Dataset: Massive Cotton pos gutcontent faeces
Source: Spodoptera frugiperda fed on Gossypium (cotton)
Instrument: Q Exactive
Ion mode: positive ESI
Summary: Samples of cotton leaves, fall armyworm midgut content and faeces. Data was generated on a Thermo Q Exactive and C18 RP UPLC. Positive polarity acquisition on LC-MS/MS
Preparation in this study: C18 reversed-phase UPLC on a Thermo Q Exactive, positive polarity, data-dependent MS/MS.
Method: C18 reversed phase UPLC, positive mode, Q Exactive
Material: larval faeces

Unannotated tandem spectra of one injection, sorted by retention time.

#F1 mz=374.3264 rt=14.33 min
m/z 87.008;30 281.098;43 283.114;111 285.129;45 328.149;47 328.708;34 329.120;66 331.135;230 333.151;999 351.162;151.

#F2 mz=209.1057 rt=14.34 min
m/z 72.045;498 96.996;83 117.960;92 120.048;267 138.058;244 164.074;92 173.074;587 181.100;72 191.085;255 192.069;999.

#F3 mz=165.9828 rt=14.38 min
m/z 83.930;43 84.012;118 102.022;266 115.964;70 120.033;60 121.987;34 124.978;32 125.038;64 142.967;999 165.983;228.

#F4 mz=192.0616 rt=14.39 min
m/z 72.045;70 78.985;42 82.014;78 96.996;151 100.025;81 110.009;320 123.965;53 128.020;999 146.030;160 151.035;193.

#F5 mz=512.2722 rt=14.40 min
m/z 166.945;98 176.930;61 194.941;933 205.969;57 212.951;314 215.972;61 215.985;110 217.957;999 235.967;122 258.983;134.

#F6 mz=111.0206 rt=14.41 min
m/z 57.935;40 66.035;39 70.066;47 79.000;321 87.005;46 88.005;999 97.010;64 106.048;44.

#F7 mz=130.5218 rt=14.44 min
m/z 67.936;237 72.081;205 76.002;600 77.999;310 85.008;809 87.005;402 88.010;252 97.015;480 108.023;999 126.972;640.

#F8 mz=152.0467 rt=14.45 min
m/z 79.000;216 79.018;40 88.005;999 91.009;41 97.010;134 100.014;72 111.021;623 115.964;128 133.975;80 138.980;99.

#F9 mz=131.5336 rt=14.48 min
m/z 68.922;28 79.000;303 79.018;52 86.037;34 88.005;999 94.064;30 97.010;88 111.020;78 115.964;174.

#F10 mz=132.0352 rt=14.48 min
m/z 79.000;236 79.997;134 88.005;999 89.003;716 97.010;116 98.008;142 111.020;109 112.018;64 115.964;161 117.960;93.

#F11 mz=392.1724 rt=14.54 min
m/z 174.991;99 185.011;80 189.005;113 211.027;81 217.023;100 237.079;135 255.089;106 341.772;81 351.145;999 392.172;88.

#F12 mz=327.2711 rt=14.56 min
m/z 57.071;75 77.006;627 95.016;999 113.027;54 117.036;53 118.032;192 170.969;48 217.904;58 309.262;56 327.271;994.

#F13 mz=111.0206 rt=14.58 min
m/z 77.071;26 77.999;35 79.000;366 88.005;999 97.010;99 102.895;23.

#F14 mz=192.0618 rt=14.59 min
m/z 72.045;95 78.985;64 82.014;90 96.996;180 100.025;75 110.009;350 128.020;999 146.030;125 151.035;209 169.035;61.

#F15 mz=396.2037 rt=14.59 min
m/z 185.011;184 185.047;116 189.006;320 199.026;461 203.021;219 217.037;209 229.074;263 231.089;143 253.109;492 355.178;999.

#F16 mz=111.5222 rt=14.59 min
m/z 70.066;28 79.000;200 79.997;142 88.005;999 89.003;490 91.007;25 97.010;87 98.008;54.

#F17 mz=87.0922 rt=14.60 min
m/z 57.002;37 60.045;42 63.048;33 70.066;410 87.092;999.

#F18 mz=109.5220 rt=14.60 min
m/z 68.994;33 72.938;27 77.002;40 77.999;999 86.007;35 87.005;822 89.009;24 96.010;25.

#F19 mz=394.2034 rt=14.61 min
m/z 66.892;25 237.057;61 331.134;27 333.151;178 335.167;999 346.159;75 353.177;558 353.230;87 376.192;107 394.203;60.

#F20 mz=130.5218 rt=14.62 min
m/z 76.002;292 78.000;175 85.007;912 87.004;171 88.010;150 97.016;143 97.053;142 108.023;999 113.964;161 126.972;772.

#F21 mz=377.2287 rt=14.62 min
m/z 63.927;48 74.092;50 91.895;47 111.059;51 280.236;53 296.238;51 334.154;83 336.169;348 354.181;54 377.230;999.

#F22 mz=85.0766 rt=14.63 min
m/z 58.029;33 58.066;101 61.041;43 68.050;125 82.044;38 85.077;999.

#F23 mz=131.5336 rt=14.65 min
m/z 78.999;270 88.005;999 97.010;92 111.020;37 115.964;171 125.062;30.

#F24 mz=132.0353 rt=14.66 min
m/z 79.000;163 79.997;111 88.005;999 89.003;731 97.010;157 98.008;94 100.014;76 111.021;45 115.964;123 117.960;77.

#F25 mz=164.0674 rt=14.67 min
m/z 82.014;502 100.025;999 113.964;51 118.035;260 123.041;207 140.973;33 141.051;69 146.063;76.

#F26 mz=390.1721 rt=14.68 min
m/z 259.063;24 271.062;24 281.099;39 283.114;55 329.119;29 331.135;63 347.130;42 349.146;999 367.157;835 390.173;248.

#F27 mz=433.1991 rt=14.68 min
m/z 170.995;80 181.052;87 189.006;96 199.026;120 261.221;98 295.084;132 309.099;78 351.146;620 369.157;999 392.173;208.

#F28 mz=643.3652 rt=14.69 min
m/z 283.114;35 329.121;28 331.135;55 347.129;35 349.146;999 349.234;65 350.149;41 367.157;873 390.173;173 643.365;507.

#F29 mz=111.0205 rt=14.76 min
m/z 69.038;42 73.996;35 79.000;391 88.005;999 97.010;73.

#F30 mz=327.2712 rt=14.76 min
m/z 67.055;40 77.006;629 95.016;999 117.037;52 118.032;130 131.053;42 219.072;80 309.261;58 312.219;43 327.271;857.
